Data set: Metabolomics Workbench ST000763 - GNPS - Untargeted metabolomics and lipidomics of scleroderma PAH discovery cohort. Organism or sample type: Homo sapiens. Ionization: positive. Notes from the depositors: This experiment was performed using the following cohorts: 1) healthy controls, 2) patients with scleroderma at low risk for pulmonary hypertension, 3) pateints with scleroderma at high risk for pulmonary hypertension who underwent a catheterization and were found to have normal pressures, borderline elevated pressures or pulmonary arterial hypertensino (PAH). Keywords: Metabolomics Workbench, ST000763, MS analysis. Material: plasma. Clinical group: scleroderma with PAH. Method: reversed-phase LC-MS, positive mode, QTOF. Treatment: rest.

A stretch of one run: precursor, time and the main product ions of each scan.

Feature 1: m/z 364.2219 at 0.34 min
83.0814 (4) | 100.1082 (38) | 130.0436 (28) | 136.0685 (7) | 139.0327 (4) | 147.0691 (4) | 213.0686 (5) | 243.0933 (4) | 248.0794 (13) | 255.0946 (4) | 256.0835 (5) | 265.1065 (100) | 284.0737 (4) | 301.1066 (8) | 302.0892 (6) | 319.1151 (14) | 329.2364 (5) | 347.1304 (7)

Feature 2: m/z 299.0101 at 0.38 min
135.0034 (100) | 135.0316 (6) | 135.0835 (4) | 186.9951 (4) | 211.0848 (4) | 211.1239 (3) | 217.0020 (7) | 225.1080 (7) | 257.1319 (3) | 299.0104 (67)

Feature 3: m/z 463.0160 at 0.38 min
135.0011 (53) | 186.9970 (4) | 207.1072 (2) | 217.0101 (9) | 299.0086 (100) | 381.1307 (22)

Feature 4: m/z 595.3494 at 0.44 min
180.1010 (28) | 198.0593 (3) | 209.1969 (7) | 250.1810 (4) | 269.1393 (1) | 303.1158 (8) | 303.1742 (29) | 305.1823 (5) | 315.1291 (3) | 343.1668 (1) | 346.1180 (5) | 409.1617 (9) | 409.1910 (3) | 410.1525 (5) | 470.2602 (19) | 482.1417 (2) | 535.1783 (4) | 595.3439 (100)

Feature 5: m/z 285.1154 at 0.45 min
107.0714 (10) | 108.0764 (17) | 123.0613 (6) | 127.0482 (5) | 136.0745 (29) | 137.0796 (85) | 170.0995 (4) | 191.0521 (7) | 198.0941 (10) | 199.0834 (4) | 205.0719 (22) | 206.0745 (100) | 215.1159 (9) | 221.0582 (11) | 226.0859 (5) | 228.0888 (17) | 243.1148 (33) | 285.1189 (60)

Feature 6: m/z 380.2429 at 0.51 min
55.0571 (4) | 83.0872 (19) | 88.0784 (14) | 88.1123 (27) | 100.1107 (26) | 100.1168 (6) | 147.0638 (4) | 196.9426 (8) | 293.1747 (20) | 363.1651 (33) | 363.3211 (22) | 380.2433 (100)

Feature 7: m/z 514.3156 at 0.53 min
55.0579 (1) | 83.0872 (4) | 100.1135 (34) | 119.0861 (16) | 135.0811 (4) | 281.1389 (3) | 295.1212 (1) | 415.2122 (26) | 512.6833 (2) | 514.3160 (100)

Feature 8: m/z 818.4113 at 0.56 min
119.0862 (11) | 135.0809 (3) | 267.1227 (2) | 281.1382 (5) | 387.1802 (27) | 404.2066 (15) | 415.2125 (100) | 432.2382 (45) | 818.4050 (25)

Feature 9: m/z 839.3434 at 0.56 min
425.1365 (28) | 453.1668 (100) | 839.3425 (18)

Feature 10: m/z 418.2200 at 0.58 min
119.0863 (44) | 120.0910 (41) | 121.0939 (13) | 122.0907 (4) | 137.0583 (3) | 152.0337 (8) | 178.0342 (9) | 179.0359 (11) | 180.0300 (48) | 181.0321 (38) | 283.1404 (3) | 312.0937 (4) | 315.1055 (4) | 331.1039 (3) | 373.1184 (11) | 373.1382 (2) | 401.1979 (6) | 418.2189 (100)

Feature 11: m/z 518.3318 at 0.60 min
100.1122 (4) | 101.1177 (5) | 102.1286 (2) | 119.0853 (6) | 119.0907 (5) | 199.0213 (3) | 415.2174 (10) | 419.2377 (2) | 458.1977 (5) | 477.1345 (100) | 501.2477 (4) | 518.3375 (60)

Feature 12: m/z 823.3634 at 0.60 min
409.1628 (23) | 437.1952 (100) | 823.3680 (27)

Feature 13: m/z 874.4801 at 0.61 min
119.0867 (7) | 281.1407 (2) | 415.2114 (34) | 432.2377 (7) | 443.2084 (13) | 459.1764 (2) | 460.1796 (2) | 460.2704 (100)

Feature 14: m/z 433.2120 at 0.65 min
91.0550 (2) | 107.0870 (5) | 108.0899 (3) | 119.0862 (61) | 120.0893 (36) | 129.0550 (3) | 135.0809 (26) | 136.0840 (15) | 147.0654 (2) | 281.1386 (8) | 282.1422 (12) | 296.1219 (2) | 398.2057 (4) | 415.2122 (4) | 416.2155 (100)

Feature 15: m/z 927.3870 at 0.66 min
453.1575 (7) | 513.1788 (100) | 867.3629 (19) | 927.3778 (46)

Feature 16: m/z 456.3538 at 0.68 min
88.1120 (3) | 89.0623 (4) | 133.0871 (8) | 177.1176 (9) | 201.1869 (2) | 245.2113 (4) | 283.1771 (4) | 307.2281 (3) | 327.2080 (26) | 344.9322 (3) | 375.3294 (9) | 385.3070 (10) | 403.3250 (8) | 421.3297 (7) | 421.3478 (5) | 439.3232 (37) | 439.3707 (4) | 456.3551 (100)

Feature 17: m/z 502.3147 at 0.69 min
70.0673 (4) | 88.0773 (100) | 88.1137 (78) | 119.0861 (48) | 135.0810 (11) | 281.1390 (10) | 295.1176 (3) | 415.2118 (100) | 500.6812 (3)

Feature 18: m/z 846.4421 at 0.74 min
119.0864 (11) | 135.0811 (4) | 281.1396 (9) | 295.1183 (2) | 397.2019 (3) | 415.2112 (100) | 432.2383 (29) | 846.4416 (11)

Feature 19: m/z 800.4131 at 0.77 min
119.0866 (9) | 135.0813 (2) | 281.1385 (5) | 295.1202 (3) | 313.1197 (14) | 369.1846 (63) | 386.2098 (27) | 397.2024 (2) | 415.2125 (100) | 432.2377 (29) | 800.4103 (23)

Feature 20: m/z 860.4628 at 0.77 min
119.0863 (7) | 133.1004 (7) | 135.0809 (2) | 281.1431 (3) | 295.1133 (2) | 295.1532 (2) | 415.2155 (19) | 429.2269 (100) | 432.2363 (7) | 446.2534 (59) | 726.3017 (4) | 726.3380 (3) | 860.4684 (3)

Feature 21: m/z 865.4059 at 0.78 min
437.1940 (15) | 451.2099 (100) | 453.1668 (4) | 865.4084 (23)

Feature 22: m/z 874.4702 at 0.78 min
119.0866 (7) | 281.1395 (3) | 415.2130 (48) | 443.2089 (12) | 459.1802 (6) | 460.1804 (5) | 460.2699 (100) | 874.4674 (5)

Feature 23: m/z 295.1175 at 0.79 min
97.0284 (8) | 101.0789 (3) | 105.0686 (22) | 105.0883 (3) | 107.0908 (5) | 128.0508 (3) | 133.0647 (100) | 151.0756 (11) | 162.0982 (11) | 277.2125 (20) | 278.1769 (2)

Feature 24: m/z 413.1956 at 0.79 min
81.0313 (5) | 105.0727 (4) | 133.0637 (98) | 135.0795 (4) | 263.1251 (30) | 279.1162 (42) | 279.1297 (18) | 279.1523 (2) | 395.1888 (27) | 413.1970 (100)

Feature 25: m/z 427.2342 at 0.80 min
59.0638 (14) | 59.0743 (5) | 427.2315 (100)

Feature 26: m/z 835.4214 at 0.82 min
287.1462 (4) | 421.2195 (100) | 437.1937 (24) | 835.4189 (48)

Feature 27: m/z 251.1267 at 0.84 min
79.0552 (5) | 105.0730 (17) | 113.9511 (4) | 133.0653 (100) | 137.1345 (6) | 149.0220 (55) | 177.0563 (7)

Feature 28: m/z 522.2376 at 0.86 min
260.9926 (5) | 337.0247 (13) | 393.0856 (39) | 437.1912 (6) | 449.1470 (100) | 460.1738 (2) | 505.2151 (10) | 522.2371 (19)

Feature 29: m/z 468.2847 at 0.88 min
55.0570 (1) | 55.0666 (1) | 83.0876 (4) | 100.1136 (30) | 124.9980 (1) | 184.0714 (6) | 239.1469 (3) | 273.2180 (1) | 283.1801 (2) | 395.0978 (7) | 423.2159 (1) | 427.1375 (3) | 427.1571 (2) | 433.3380 (1) | 451.1658 (11) | 451.3408 (1) | 451.3719 (2) | 468.2867 (100)

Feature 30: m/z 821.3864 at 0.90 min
407.1829 (100) | 437.1942 (95) | 821.3804 (41)

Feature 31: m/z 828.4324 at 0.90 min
119.0862 (20) | 135.0799 (3) | 159.1193 (2) | 199.1174 (3) | 217.1255 (2) | 263.1266 (24) | 281.1378 (4) | 372.1638 (3) | 397.2011 (100) | 414.2279 (87) | 415.2105 (54) | 432.2378 (27) | 437.2035 (6) | 444.2463 (4) | 460.2728 (6) | 828.4261 (37)

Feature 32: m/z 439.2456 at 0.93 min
69.0362 (6) | 83.0485 (7) | 85.0645 (4) | 111.0439 (6) | 117.0728 (6) | 119.0852 (100) | 133.0655 (19) | 143.0832 (16) | 261.1120 (43) | 305.1246 (20) | 305.1617 (10) | 305.1839 (10) | 316.8913 (14) | 319.1490 (14) | 421.3235 (8) | 439.2484 (74)

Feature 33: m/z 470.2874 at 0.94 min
74.0995 (89) | 102.1302 (19) | 371.1960 (18) | 389.3365 (93) | 389.3449 (37) | 429.1629 (58) | 453.3431 (100) | 453.3671 (100)

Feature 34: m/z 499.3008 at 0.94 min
84.0897 (7) | 100.1140 (26) | 101.1180 (5) | 119.0852 (2) | 373.9572 (9) | 439.1573 (10) | 499.2970 (100)

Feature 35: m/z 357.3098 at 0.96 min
57.0753 (3) | 59.0630 (100) | 88.1139 (4) | 100.1105 (12) | 128.0530 (3) | 130.0701 (3) | 133.0645 (13) | 143.0823 (3) | 227.0436 (23) | 227.0616 (3) | 228.0547 (29) | 228.0689 (7) | 283.1109 (10) | 284.1157 (65) | 296.9628 (4) | 340.1749 (98) | 357.3087 (74)

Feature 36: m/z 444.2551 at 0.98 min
59.0632 (6) | 100.1153 (3) | 102.1310 (8) | 119.0858 (28) | 133.0626 (4) | 257.0089 (2) | 264.1377 (2) | 265.1284 (5) | 279.1285 (3) | 287.0696 (6) | 293.1371 (2) | 343.1266 (12) | 399.2031 (27) | 399.2393 (2) | 399.2555 (3) | 427.1208 (5) | 427.2122 (42) | 444.2607 (100)

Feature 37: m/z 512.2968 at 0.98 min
81.0731 (4) | 83.0879 (7) | 100.1168 (6) | 133.0578 (3) | 133.0671 (3) | 135.0826 (3) | 261.1116 (2) | 279.1235 (4) | 279.1313 (15) | 294.1099 (3) | 345.2404 (7) | 351.1365 (22) | 413.1953 (41) | 415.2199 (2) | 468.3620 (30) | 471.1173 (10) | 495.2505 (11) | 512.3015 (100)

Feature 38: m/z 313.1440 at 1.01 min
65.0389 (3) | 91.0539 (69) | 98.9831 (21) | 149.0218 (100) | 155.0472 (6) | 156.0595 (6) | 205.0820 (31) | 211.1086 (9) | 212.1156 (14) | 215.1523 (2) | 267.1712 (18) | 268.1675 (25) | 268.1841 (30) | 313.1405 (70)

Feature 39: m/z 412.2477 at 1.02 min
55.0573 (2) | 83.0878 (14) | 88.0817 (4) | 100.1117 (100) | 133.0656 (11) | 185.0930 (5) | 245.1199 (3) | 313.1500 (5) | 352.1787 (7) | 371.1673 (37) | 395.2563 (6) | 412.2529 (98)

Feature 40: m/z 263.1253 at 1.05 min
57.0367 (3) | 67.0519 (1) | 69.0362 (5) | 82.9990 (11) | 83.0507 (7) | 85.0326 (3) | 87.0477 (3) | 95.0493 (20) | 101.0084 (10) | 104.9946 (7) | 111.0463 (3) | 133.0645 (9) | 135.0844 (1) | 143.0189 (8) | 143.0586 (10) | 203.1148 (4) | 234.0810 (10) | 263.1271 (100)

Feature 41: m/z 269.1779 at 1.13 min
80.9729 (9) | 82.9821 (7) | 98.9852 (100) | 100.9881 (99) | 143.1096 (3) | 144.1575 (5) | 155.0462 (6) | 156.0521 (29) | 157.0515 (22) | 209.1287 (5) | 213.1123 (16) | 251.1219 (8) | 269.1788 (75)

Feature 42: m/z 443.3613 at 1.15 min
100.1072 (6) | 119.0849 (14) | 120.0904 (7) | 133.0658 (10) | 135.0788 (4) | 208.0996 (11) | 263.1252 (19) | 264.1117 (4) | 264.1359 (28) | 292.1283 (3) | 301.1380 (4) | 326.2524 (3) | 338.9995 (5) | 383.0008 (3) | 397.1936 (5) | 397.2161 (5) | 398.2057 (100) | 443.3550 (11)

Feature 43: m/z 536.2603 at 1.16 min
105.0633 (5) | 105.0732 (10) | 129.0525 (9) | 133.0662 (19) | 147.0630 (5) | 279.1172 (15) | 281.0482 (11) | 337.0091 (14) | 337.0277 (20) | 393.0936 (66) | 394.1306 (8) | 399.1761 (17) | 449.1554 (80) | 453.1979 (5) | 501.4028 (29) | 519.2191 (60) | 519.2444 (100) | 519.2687 (9)

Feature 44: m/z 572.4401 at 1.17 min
86.0902 (3) | 125.0009 (6) | 133.0638 (2) | 184.0723 (100) | 185.0696 (3) | 219.1738 (24) | 306.2433 (19) | 416.2189 (2) | 417.2173 (3) | 509.3350 (2) | 513.1854 (3) | 537.3884 (2) | 555.4272 (5) | 570.5355 (5)

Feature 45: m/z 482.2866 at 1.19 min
59.0643 (3) | 83.0869 (8) | 86.0967 (4) | 100.1136 (40) | 104.1089 (27) | 124.9985 (6) | 184.0745 (100) | 249.1119 (14) | 249.1238 (5) | 258.1120 (7) | 429.0868 (9) | 464.3165 (49)

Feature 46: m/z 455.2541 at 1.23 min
59.0635 (100) | 100.1107 (3) | 119.0848 (25) | 133.0631 (10) | 279.1326 (4) | 288.1628 (4) | 297.1859 (4) | 395.1429 (5)

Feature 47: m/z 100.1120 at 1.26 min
53.0426 (4) | 55.0575 (100) | 83.0875 (73) | 100.1145 (76)

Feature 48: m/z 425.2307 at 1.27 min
85.0327 (39) | 107.0834 (4) | 133.0668 (100) | 135.0798 (34) | 141.0879 (8) | 154.9686 (13) | 177.1191 (5) | 291.1637 (43) | 425.2369 (14)

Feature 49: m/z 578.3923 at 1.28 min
104.1072 (2) | 184.0736 (13) | 451.1662 (4) | 502.3300 (7) | 520.3411 (100) | 561.2783 (3) | 578.3937 (13)

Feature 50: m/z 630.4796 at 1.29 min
89.0617 (1) | 100.1145 (2) | 133.0864 (5) | 177.1076 (2) | 184.0733 (16) | 221.1333 (1) | 243.2309 (2) | 265.1572 (1) | 287.2526 (1) | 459.2802 (8) | 531.2429 (1) | 570.2286 (1) | 572.3336 (45) | 600.2839 (1) | 613.4174 (2) | 613.4520 (11) | 613.5209 (1) | 630.4805 (100)

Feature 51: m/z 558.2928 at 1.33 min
104.1072 (4) | 119.0841 (1) | 319.1971 (11) | 499.2264 (14) | 502.2533 (6) | 558.2945 (100)

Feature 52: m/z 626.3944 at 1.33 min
100.1110 (5) | 104.1037 (5) | 113.0977 (24) | 184.0766 (13) | 461.2086 (76) | 495.3724 (10) | 501.1773 (8) | 503.1796 (43) | 505.1876 (25) | 527.3003 (5) | 542.3242 (14) | 544.3311 (5) | 564.2378 (14) | 564.2982 (49) | 566.3210 (54) | 568.3434 (100) | 573.4546 (11) | 591.4547 (9)

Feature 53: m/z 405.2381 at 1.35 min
111.0071 (29) | 129.0182 (91) | 130.0221 (52) | 131.0235 (49) | 139.0038 (52) | 140.0077 (25) | 157.0155 (35) | 158.0181 (22) | 185.0761 (52) | 186.0844 (51) | 187.0865 (53) | 217.0329 (22) | 219.0401 (23) | 261.1573 (37) | 330.1659 (27) | 331.1624 (100) | 363.2260 (54) | 405.2332 (86)

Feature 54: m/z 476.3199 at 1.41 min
74.0985 (43) | 279.1176 (3) | 364.1704 (3) | 375.1241 (3) | 393.2419 (2) | 431.1738 (100) | 435.1218 (6) | 476.3172 (65)

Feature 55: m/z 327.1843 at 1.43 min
98.9865 (38) | 139.0118 (6) | 152.0634 (14) | 153.0728 (9) | 168.0593 (6) | 174.9930 (27) | 215.0232 (11) | 228.0959 (13) | 233.0364 (9) | 239.1530 (4) | 250.9996 (28) | 251.0534 (8) | 267.1631 (100) | 327.1861 (9)

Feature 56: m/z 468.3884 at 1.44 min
83.0885 (5) | 88.0754 (11) | 89.0633 (1) | 100.1136 (41) | 119.0819 (2) | 133.0783 (2) | 133.0913 (5) | 139.0775 (2) | 177.1192 (6) | 283.1732 (38) | 408.2047 (11) | 408.2532 (6) | 451.3722 (18) | 468.3860 (100)

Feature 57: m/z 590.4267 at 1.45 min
89.0616 (2) | 133.0877 (5) | 165.0898 (2) | 177.1136 (2) | 235.1321 (2) | 247.2033 (3) | 251.1026 (1) | 291.2311 (7) | 315.1725 (1) | 426.1753 (2) | 426.2284 (3) | 447.2673 (8) | 473.2509 (1) | 491.2326 (4) | 529.3784 (3) | 530.1221 (3) | 573.4052 (24) | 590.4293 (100)

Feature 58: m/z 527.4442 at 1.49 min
59.0635 (25) | 100.1109 (9) | 113.0953 (8) | 125.1045 (8) | 184.0730 (21) | 219.1762 (8) | 425.2080 (12) | 426.2148 (6) | 426.2240 (8) | 464.3771 (7) | 468.2524 (5) | 478.2604 (7) | 495.3341 (4) | 496.3335 (4) | 509.2854 (13) | 510.3072 (25) | 510.4089 (12) | 527.4435 (100)

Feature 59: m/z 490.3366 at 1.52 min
70.0639 (3) | 88.0769 (49) | 88.1140 (100) | 329.1609 (4) | 403.2395 (8) | 445.1952 (5) | 490.3384 (87)

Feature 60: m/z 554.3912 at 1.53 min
104.1068 (3) | 184.0736 (14) | 478.3283 (7) | 496.3399 (100) | 554.3939 (12)

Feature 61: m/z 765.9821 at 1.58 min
104.1059 (3) | 459.2490 (26) | 518.3219 (100) | 765.9912 (18)

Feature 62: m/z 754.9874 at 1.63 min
104.1067 (4) | 146.9789 (2) | 184.0733 (7) | 459.2454 (17) | 459.2732 (4) | 478.3364 (8) | 496.3410 (71) | 497.3330 (3) | 518.3238 (100) | 544.3313 (2) | 754.9916 (35)

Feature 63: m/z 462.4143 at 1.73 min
55.0594 (3) | 83.0910 (2) | 100.1132 (32) | 100.1379 (2) | 129.0124 (2) | 149.0498 (2) | 195.1265 (4) | 281.1802 (6) | 282.1796 (7) | 341.0158 (3) | 341.1956 (3) | 343.1964 (1) | 363.3101 (1) | 389.1302 (5) | 429.0880 (2) | 445.1948 (8) | 445.2199 (8) | 462.4198 (100)

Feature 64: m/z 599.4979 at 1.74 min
59.0635 (13) | 100.1078 (1) | 119.0824 (2) | 120.0929 (3) | 163.1085 (1) | 203.1777 (1) | 219.1753 (9) | 319.1931 (10) | 470.2298 (8) | 485.2624 (2) | 500.3231 (4) | 582.2353 (2) | 599.4995 (100)

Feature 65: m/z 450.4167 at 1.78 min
59.0644 (6) | 84.0812 (3) | 88.0776 (7) | 88.1123 (28) | 100.1098 (9) | 100.1172 (6) | 127.0893 (6) | 147.1166 (5) | 223.1030 (4) | 319.1779 (2) | 321.0276 (9) | 390.2574 (2) | 392.2437 (10) | 414.3487 (3) | 433.1522 (100) | 433.2028 (18) | 450.4135 (50)

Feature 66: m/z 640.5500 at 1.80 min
83.0887 (2) | 88.1158 (1) | 100.1122 (22) | 127.1147 (4) | 184.0716 (2) | 281.2466 (3) | 299.2592 (2) | 317.2707 (3) | 463.3674 (1) | 485.2486 (1) | 515.3922 (2) | 559.4642 (2) | 560.4161 (3) | 577.4367 (3) | 577.4880 (3) | 580.4054 (2) | 595.4987 (2) | 640.5549 (100)

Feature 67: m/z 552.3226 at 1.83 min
88.0780 (6) | 88.1144 (28) | 209.1323 (2) | 220.1230 (10) | 223.1438 (2) | 223.1509 (3) | 235.1505 (40) | 237.1615 (12) | 237.1881 (4) | 319.1932 (5) | 331.1423 (27) | 465.2115 (13) | 492.1653 (17) | 509.2651 (11) | 509.2769 (4) | 516.4507 (3) | 535.3131 (6) | 552.3212 (100)

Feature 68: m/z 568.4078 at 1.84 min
104.1074 (2) | 184.0734 (16) | 492.3449 (6) | 510.3560 (100) | 568.4077 (13)

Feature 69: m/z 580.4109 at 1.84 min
104.1082 (3) | 184.0732 (12) | 504.3425 (5) | 522.3541 (100) | 580.4037 (13)

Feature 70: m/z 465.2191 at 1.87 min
119.0912 (12) | 131.0831 (11) | 145.1077 (8) | 197.0753 (16) | 205.0974 (6) | 209.1350 (8) | 213.0507 (37) | 220.1231 (28) | 223.1476 (15) | 225.0724 (8) | 235.1479 (100) | 237.1624 (25) | 259.0093 (32) | 281.0995 (16) | 313.1365 (14) | 331.1455 (75) | 409.1268 (10) | 433.7505 (8)

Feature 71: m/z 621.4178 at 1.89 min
100.1130 (1) | 184.0746 (4) | 213.0457 (6) | 259.0143 (8) | 341.1806 (1) | 465.1613 (2) | 465.1751 (4) | 465.1862 (8) | 466.1828 (32) | 466.2121 (3) | 497.0905 (1) | 522.2415 (12) | 522.3495 (18) | 561.3882 (1) | 619.4336 (2) | 621.4166 (100)

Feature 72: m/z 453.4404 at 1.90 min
83.0828 (17) | 84.0839 (6) | 100.1131 (100) | 101.1144 (11) | 268.1352 (3) | 319.2011 (11) | 319.2970 (11) | 336.3312 (57) | 354.1883 (12) | 395.2299 (8) | 436.3540 (4)

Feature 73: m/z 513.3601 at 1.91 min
104.1083 (4) | 184.0770 (9) | 185.0756 (4) | 186.0773 (7) | 330.3146 (3) | 393.1758 (3) | 457.1523 (79) | 495.3564 (11) | 496.4163 (6) | 513.3677 (100)

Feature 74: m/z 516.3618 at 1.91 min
86.0950 (1) | 100.1147 (2) | 101.1142 (2) | 104.1079 (5) | 119.0833 (3) | 131.0112 (2) | 161.0166 (4) | 327.2780 (3) | 413.2648 (10) | 457.2935 (40) | 516.3667 (100)
